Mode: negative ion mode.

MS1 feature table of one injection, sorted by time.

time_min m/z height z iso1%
4.47 160.893 6.2e1 - -
4.47 510.191 5.6e1 - -
4.47 336.072 1.5e1 - -
4.49 633.264 3.6e1 - -
4.51 465.186 6.1e1 - -
4.56 837.291 2.8e1 - -
4.57 781.017 5.9e1 - -
4.59 829.003 5.5e1 - -
4.59 248.941 2.9e1 - -
4.61 573.115 5.2e1 - -
4.61 778.203 3.4e1 - -
4.61 779.175 3.2e1 - -
4.61 306.074 2.6e1 - -
4.64 156.897 4.7e1 - -
4.64 666.105 2.9e1 - -
4.64 116.929 2.9e1 - -
4.64 146.899 2.7e1 - -
4.66 159.894 6.0e1 - -
4.66 164.896 4.2e1 - -
4.66 510.184 2.4e1 - -
4.66 190.890 1.3e1 - -
4.68 794.289 2.6e1 - -
4.68 246.942 1.9e1 - -
4.69 795.288 4.4e1 - -
4.69 952.332 1.7e1 - -
4.71 820.290 2.9e1 - -
4.71 615.234 2.8e1 - -
4.73 710.181 4.2e1 - -
4.73 841.324 2.3e1 - -
4.74 302.792 1.8e1 - -
4.78 487.120 4.9e1 - -
4.78 539.346 4.8e1 - -
4.78 635.013 3.9e1 - -
4.78 762.260 2.7e1 - -
4.78 663.255 2.6e1 - -
4.78 743.161 2.0e1 - -
4.80 813.232 2.2e1 - -
4.80 837.326 1.9e1 - -
4.85 1253.443 5.1e1 - -
4.85 872.218 2.1e1 - -
4.86 480.974 5.0e1 - -
4.86 478.966 4.9e1 - -
4.86 767.069 3.1e1 - -
4.88 498.961 2.0e1 - -
4.90 442.997 5.2e1 - -
4.90 779.312 3.8e1 - -
4.91 248.942 2.3e1 - -
4.93 1078.149 6.1e1 - -
4.93 483.976 5.8e1 - -
4.93 397.002 5.3e1 - -
4.93 795.314 4.8e1 - -
4.93 115.921 1.8e1 - -
4.95 619.072 6.2e1 - -
4.95 394.999 6.0e1 - -
4.95 957.338 3.3e1 - -
4.95 399.004 2.8e1 - -
4.95 805.311 2.6e1 - -
4.97 719.065 2.8e1 - -
5.00 717.282 4.4e1 - -
5.00 146.898 2.5e1 - -
5.00 143.899 2.1e1 - -
5.00 685.261 2.0e1 - -
5.02 449.243 3.8e1 - -
5.02 250.942 2.5e1 - -
5.02 840.316 1.9e1 - -
5.03 857.281 5.6e1 - -
5.03 246.938 2.0e1 - -
5.05 146.902 3.0e1 - -
5.05 137.012 2.0e1 - -
5.07 429.209 4.2e1 - -
5.09 749.299 5.5e1 - -
5.09 681.080 3.4e1 - -
5.10 934.170 3.0e1 - -
5.10 573.129 2.3e1 - -
5.12 672.236 3.7e1 - -
5.12 931.197 2.1e1 - -
5.14 116.929 2.5e1 - -
5.14 1061.345 1.6e1 - -
5.15 827.320 3.2e1 - -
5.15 956.329 2.4e1 - -
5.17 765.322 6.0e1 - -
5.17 779.307 5.1e1 - -
5.17 819.265 3.3e1 - -
5.19 1441.548 3.1e1 - -
5.19 728.180 2.6e1 - -
5.20 735.169 5.0e1 - -
5.20 640.256 4.5e1 - -
5.20 979.352 2.3e1 - -
5.22 223.060 4.8e1 - -
5.22 465.188 3.7e1 - -
5.22 935.202 3.7e1 - -
5.24 805.254 5.7e1 - -
5.24 601.257 5.0e1 - -
5.24 1136.433 3.5e1 - -
5.24 715.257 3.5e1 - -
5.24 143.900 2.1e1 - -
5.26 716.186 2.7e1 - -
5.29 777.145 5.3e1 - -
5.29 482.195 5.0e1 - -
5.29 645.203 4.8e1 - -
